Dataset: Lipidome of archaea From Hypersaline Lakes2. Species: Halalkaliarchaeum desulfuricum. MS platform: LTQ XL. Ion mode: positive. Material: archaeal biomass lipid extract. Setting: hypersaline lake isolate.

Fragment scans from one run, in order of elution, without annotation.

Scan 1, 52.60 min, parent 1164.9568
MINOR, 5-25%: 1156.274,1138.137,1137.405,1135.487,1129.680,1127.345,1089.517,689.388,603.503,466.365
MAJOR, 25-60%: 1160.168,1134.413,602.375
DOMINANT, 60-100%: 1133.280

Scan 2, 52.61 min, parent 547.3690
MINOR, 5-25%: 504.408,415.324,397.367,283.209,175.202
MAJOR, 25-60%: 529.379,459.427,441.435,353.244,309.229,265.291
DOMINANT, 60-100%: 503.384,177.110,133.176

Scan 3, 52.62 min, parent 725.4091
MINOR, 5-25%: 694.372,672.831,671.892,592.212,339.378,273.894,265.112,251.731,229.745,221.241,177.230
DOMINANT, 60-100%: 716.823,715.991,591.177

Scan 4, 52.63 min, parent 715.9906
MINOR, 5-25%: 696.505,694.213,672.111,650.285,592.062,376.822,353.432,345.225,273.777,251.759,243.237,222.089,221.186
DOMINANT, 60-100%: 591.080

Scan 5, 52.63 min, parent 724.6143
MINOR, 5-25%: 694.857,693.987,672.249,383.403,376.717,339.348,309.167,273.866,251.850,229.785,221.208,177.226
DOMINANT, 60-100%: 716.212,591.252

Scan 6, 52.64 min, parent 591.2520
MINOR, 5-25%: 494.372,397.490,296.002,265.083,252.222
MAJOR, 25-60%: 569.572,353.379,273.787,221.203,207.883
DOMINANT, 60-100%: 583.067,582.317,568.936,547.308

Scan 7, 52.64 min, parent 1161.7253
TRACE, 0-5%: 1130.170,1124.225
MINOR, 5-25%: 1141.774,1140.757,1134.888,1127.870,1115.965,1087.710,689.463,638.390,603.440,602.568,537.397
DOMINANT, 60-100%: 1133.513

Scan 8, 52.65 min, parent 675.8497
MINOR, 5-25%: 657.775,656.797,645.017,394.039,371.879,350.002,329.137,327.873,273.852,221.091,177.207
MAJOR, 25-60%: 667.818
DOMINANT, 60-100%: 666.953,569.129

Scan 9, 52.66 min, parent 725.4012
MINOR, 5-25%: 717.273,707.655,695.199,694.273,672.331,591.712,376.943,265.158,251.834,229.748,221.175,177.195
MAJOR, 25-60%: 590.938
DOMINANT, 60-100%: 716.224

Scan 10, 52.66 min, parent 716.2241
MINOR, 5-25%: 672.081,397.376,383.348,377.213,339.083,317.700,295.770,273.901,265.192,251.737,199.228
MAJOR, 25-60%: 694.273,591.694
DOMINANT, 60-100%: 590.965

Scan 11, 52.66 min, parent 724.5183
MINOR, 5-25%: 399.051
MAJOR, 25-60%: 716.752,694.283,672.371,421.124,309.244,273.796,265.258,251.823,221.214,177.155
DOMINANT, 60-100%: 716.052,591.641,590.903

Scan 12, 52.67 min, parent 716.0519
MINOR, 5-25%: 664.575,647.805,638.653,562.073,486.901,397.167,383.986,383.261,376.866,267.265,229.841,176.881
MAJOR, 25-60%: 199.228
DOMINANT, 60-100%: 591.229

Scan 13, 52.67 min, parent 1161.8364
MINOR, 5-25%: 1134.359,1129.675,1127.582,1116.091,1088.473,1087.750,1045.275,690.618,689.441,638.477,602.448,539.335,537.299
DOMINANT, 60-100%: 1133.348

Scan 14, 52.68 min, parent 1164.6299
MINOR, 5-25%: 1158.974,1155.979,1146.903,1141.102,1140.215,1130.042,1092.969,1085.576,689.526,638.336,466.188
MAJOR, 25-60%: 1137.708
DOMINANT, 60-100%: 1133.579,1132.853

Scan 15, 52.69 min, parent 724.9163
MINOR, 5-25%: 707.806,694.305,672.979,383.280,376.956,339.398,273.714,265.275,251.859,221.217,177.136
MAJOR, 25-60%: 716.876
DOMINANT, 60-100%: 715.957,591.167

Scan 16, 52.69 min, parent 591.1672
MAJOR, 25-60%: 538.286,458.915,449.373,397.120,353.334,317.820,265.259,229.908,221.094,177.088
DOMINANT, 60-100%: 582.637,569.114,546.792,251.873

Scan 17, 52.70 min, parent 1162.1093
MINOR, 5-25%: 1156.160,1141.073,1135.329,1130.034,1115.890,1045.267,603.530,466.317
MAJOR, 25-60%: 1089.859,1087.810,689.460,602.480
DOMINANT, 60-100%: 1134.078,1133.121

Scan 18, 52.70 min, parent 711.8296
MINOR, 5-25%: 693.391,681.302,658.938,364.034,313.278,295.834,273.848,251.804,229.755,221.181,177.163
MAJOR, 25-60%: 703.705,591.136
DOMINANT, 60-100%: 702.990

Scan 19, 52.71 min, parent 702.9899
MINOR, 5-25%: 681.042,659.186,568.970,463.500,357.273,341.687,319.882,317.905,313.187,273.761,221.279
MAJOR, 25-60%: 326.389,229.747
DOMINANT, 60-100%: 590.960

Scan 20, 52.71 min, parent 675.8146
MINOR, 5-25%: 658.383,657.403,656.354,645.789,623.138,569.720,568.894,371.734,349.914,329.213,327.834,251.821,221.233
DOMINANT, 60-100%: 667.183

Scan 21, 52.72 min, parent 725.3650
MINOR, 5-25%: 717.234,707.303,694.379,672.206,398.977,376.960,309.266,273.845,265.297,229.853,221.246,177.056
MAJOR, 25-60%: 591.191
DOMINANT, 60-100%: 716.238

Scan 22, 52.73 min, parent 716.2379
MINOR, 5-25%: 694.323,691.562,672.338,594.506,537.895,485.009,383.346,295.332,265.159,229.791,221.177
MAJOR, 25-60%: 673.138,591.711
DOMINANT, 60-100%: 590.942

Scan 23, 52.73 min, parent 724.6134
MINOR, 5-25%: 694.255,592.176,383.265,376.816,339.383,273.894,265.231,229.802,221.098,177.162
MAJOR, 25-60%: 716.735,672.210
DOMINANT, 60-100%: 715.959,591.225

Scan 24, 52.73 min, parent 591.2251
MINOR, 5-25%: 583.529,538.902,406.065,265.314
MAJOR, 25-60%: 569.045,547.925,538.117,353.283,273.751,251.858,199.192,133.134
DOMINANT, 60-100%: 582.704,546.900

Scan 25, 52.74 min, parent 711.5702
MINOR, 5-25%: 386.017,357.232,341.876,313.271,273.817,265.250,229.864,221.216,177.178
MAJOR, 25-60%: 703.589,681.260,363.928
DOMINANT, 60-100%: 702.954,591.210

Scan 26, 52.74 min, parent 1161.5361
MINOR, 5-25%: 1159.837,1145.092,1143.947,1134.341,1116.811,1087.927,1083.481,689.407,603.644,537.322
MAJOR, 25-60%: 1129.706,1116.045,602.556
DOMINANT, 60-100%: 1133.301

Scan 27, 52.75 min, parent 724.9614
MINOR, 5-25%: 717.247,707.744,694.805,672.156,582.258,398.848,354.900,339.338,273.851,229.840,221.123,177.164
DOMINANT, 60-100%: 716.187,591.140

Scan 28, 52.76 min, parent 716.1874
MINOR, 5-25%: 618.980,590.394,405.780,376.847,333.039,317.789,309.235,199.061
MAJOR, 25-60%: 694.102,672.287,383.461,295.877
DOMINANT, 60-100%: 591.031,251.872

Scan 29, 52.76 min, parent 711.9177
MINOR, 5-25%: 704.213,694.486,693.225,681.011,659.272,385.984,363.758,357.384,341.964,251.845,221.129,177.084
MAJOR, 25-60%: 591.218
DOMINANT, 60-100%: 703.182

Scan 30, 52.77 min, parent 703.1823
MAJOR, 25-60%: 681.685,680.989,659.830,659.191,591.724,385.868,363.994,319.910,313.268,273.752,251.718,221.214
DOMINANT, 60-100%: 590.976,341.951
